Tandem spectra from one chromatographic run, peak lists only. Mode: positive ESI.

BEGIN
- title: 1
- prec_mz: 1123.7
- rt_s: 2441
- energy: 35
         M/Z           RA
      1065.6          999
      1066.7          623
      1105.7          237
      1067.7          187
      1106.7          164
       994.5           66
      1107.8           55
       995.6           50
      1037.6           42
END

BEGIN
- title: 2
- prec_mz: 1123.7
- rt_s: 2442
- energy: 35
         M/Z           RA
      1065.6          999
      1066.6          696
      1105.6          226
      1067.6          219
      1106.7          165
       994.7           59
      1107.7           48
       995.7           44
END

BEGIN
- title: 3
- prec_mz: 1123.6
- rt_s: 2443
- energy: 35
         M/Z           RA
      1065.6          999
      1066.6          574
      1105.6          205
      1067.7          180
      1106.6          164
       994.7           75
       995.7           43
END

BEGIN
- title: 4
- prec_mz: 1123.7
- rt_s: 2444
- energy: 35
         M/Z           RA
      1065.6          999
      1066.6          592
      1105.6          230
      1067.7          198
      1106.6          130
       994.6           67
END

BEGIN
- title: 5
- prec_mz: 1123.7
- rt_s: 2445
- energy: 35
         M/Z           RA
      1065.6          999
      1066.6          658
      1105.7          258
      1067.6          202
      1106.6          164
       994.6           70
      1107.8           51
       995.6           46
END

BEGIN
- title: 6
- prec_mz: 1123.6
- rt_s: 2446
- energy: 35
         M/Z           RA
      1065.6          999
      1066.6          592
      1105.7          227
      1067.6          209
      1106.7          149
       994.6           71
      1107.8           50
END

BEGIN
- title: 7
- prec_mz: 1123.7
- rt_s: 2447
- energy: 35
         M/Z           RA
      1065.7          999
      1066.7          638
      1105.7          261
      1067.7          202
      1106.6          159
       994.6           87
      1107.7           61
       995.7           43
      1037.6           42
END

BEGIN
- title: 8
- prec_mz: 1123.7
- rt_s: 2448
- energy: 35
         M/Z           RA
      1065.6          999
      1066.6          679
      1105.6          276
      1067.6          209
      1106.6          172
       994.6           96
      1107.6           69
      1037.5           42
END

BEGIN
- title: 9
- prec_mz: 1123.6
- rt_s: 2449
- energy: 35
         M/Z           RA
      1065.7          999
      1066.7          543
      1105.7          229
      1067.7          179
      1106.7          145
       994.5           85
      1107.8           56
       995.5           47
      1095.7           45
END

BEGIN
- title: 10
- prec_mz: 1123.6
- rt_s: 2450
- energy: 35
         M/Z           RA
      1065.6          999
      1066.6          632
      1105.6          269
      1067.7          183
      1106.7          155
       994.6           77
       995.6           53
      1107.6           44
END

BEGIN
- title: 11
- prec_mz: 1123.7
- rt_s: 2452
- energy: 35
         M/Z           RA
      1065.6          999
      1066.7          648
      1105.7          255
      1067.7          196
      1106.7          166
       994.6           67
       995.6           60
      1107.7           54
END

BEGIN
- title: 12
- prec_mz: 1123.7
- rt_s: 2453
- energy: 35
         M/Z           RA
      1065.6          999
      1066.6          623
      1105.7          266
      1067.7          205
      1106.7          160
       994.6           75
      1107.6           45
END

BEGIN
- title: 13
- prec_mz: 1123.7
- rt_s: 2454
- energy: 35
         M/Z           RA
      1065.6          999
      1066.6          636
      1105.6          250
      1067.7          199
      1106.6          161
       994.6           82
      1107.7           54
       995.6           51
END

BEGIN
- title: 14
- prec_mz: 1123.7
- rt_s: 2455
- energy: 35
         M/Z           RA
      1065.6          999
      1066.7          587
      1105.6          227
      1067.7          196
      1106.7          157
       994.6           86
      1107.8           49
END

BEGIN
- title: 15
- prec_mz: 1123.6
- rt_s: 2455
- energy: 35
         M/Z           RA
      1065.6          999
      1066.6          581
      1105.7          228
      1067.6          173
      1106.6          146
       994.6           70
      1095.6           45
      1107.7           41
END

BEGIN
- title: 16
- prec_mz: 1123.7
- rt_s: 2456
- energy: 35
         M/Z           RA
      1065.6          999
      1066.7          610
      1105.7          223
      1067.7          210
      1106.6          169
       994.6           84
      1107.7           56
       995.6           46
END

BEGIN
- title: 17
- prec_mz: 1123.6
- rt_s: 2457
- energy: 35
         M/Z           RA
      1065.6          999
      1066.6          596
      1105.7          209
      1067.6          164
      1106.7          154
       994.5           62
      1107.7           45
END

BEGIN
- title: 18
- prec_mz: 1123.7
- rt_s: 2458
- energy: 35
         M/Z           RA
      1065.7          999
      1066.6          592
      1105.7          226
      1067.7          193
      1106.7          157
       994.7           81
      1107.8           58
       995.6           45
      1095.7           44
END

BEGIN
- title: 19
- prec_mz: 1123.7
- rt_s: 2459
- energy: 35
         M/Z           RA
      1065.6          999
      1066.6          573
      1105.6          222
      1067.7          172
      1106.6          155
       994.5           77
      1107.7           41
      1037.6           40
END

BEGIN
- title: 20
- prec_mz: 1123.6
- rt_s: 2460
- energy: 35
         M/Z           RA
      1065.7          999
      1066.6          583
      1105.7          220
      1067.8          176
      1106.7          153
       994.6           61
      1107.8           55
END

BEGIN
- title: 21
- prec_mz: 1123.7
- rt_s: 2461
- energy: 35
         M/Z           RA
      1065.7          999
      1066.6          606
      1105.7          244
      1067.7          177
      1106.7          144
       994.6           86
       995.6           54
      1107.7           52
END

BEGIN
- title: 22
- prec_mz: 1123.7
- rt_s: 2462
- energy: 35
         M/Z           RA
      1065.6          999
      1066.7          564
      1105.6          238
      1067.7          164
      1106.7          154
       994.5           66
      1107.8           43
END

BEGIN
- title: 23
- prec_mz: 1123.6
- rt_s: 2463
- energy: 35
         M/Z           RA
      1065.6          999
      1066.6          622
      1105.6          238
      1067.7          192
      1106.6          141
       994.6           69
       995.6           58
      1107.8           55
      1037.7           41
END

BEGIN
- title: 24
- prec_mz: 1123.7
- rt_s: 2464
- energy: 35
         M/Z           RA
      1065.6          999
      1066.6          622
      1105.6          237
      1067.7          169
      1106.6          137
       994.5           73
      1107.7           59
       995.6           46
END

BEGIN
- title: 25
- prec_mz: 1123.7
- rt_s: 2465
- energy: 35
         M/Z           RA
      1065.6          999
      1066.6          707
      1105.7          259
      1067.7          233
      1106.6          154
       994.6           79
      1107.7           61
END

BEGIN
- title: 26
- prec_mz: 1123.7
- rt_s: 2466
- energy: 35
         M/Z           RA
      1065.6          999
      1066.6          594
      1105.7          248
      1067.6          215
      1106.7          151
       994.6           82
      1107.7           51
END

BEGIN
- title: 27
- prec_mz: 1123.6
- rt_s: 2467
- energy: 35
         M/Z           RA
      1065.7          999
      1066.6          632
      1105.7          252
      1106.7          170
      1067.7          169
       994.6           91
       995.7           50
      1107.8           48
END

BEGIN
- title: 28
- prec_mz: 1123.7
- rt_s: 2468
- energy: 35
         M/Z           RA
      1065.6          999
      1066.6          617
      1105.7          236
      1067.6          182
      1106.6          140
       994.6           70
      1107.6           47
       995.7           44
END

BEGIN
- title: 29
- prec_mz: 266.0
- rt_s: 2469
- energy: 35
         M/Z           RA
       249.0          999
END

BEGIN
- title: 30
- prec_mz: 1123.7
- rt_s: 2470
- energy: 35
         M/Z           RA
      1065.7          999
      1066.6          569
      1105.7          220
      1067.7          214
      1106.6          132
       994.6           77
       995.7           46
      1107.6           41
END

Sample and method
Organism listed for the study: Lotus japonicus
MS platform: LTQ-FT (Thermo Fisher Scientific)
Sample: tissue: leaf; organism: Lotus japonicus; ecotype: MG-20
Dataset: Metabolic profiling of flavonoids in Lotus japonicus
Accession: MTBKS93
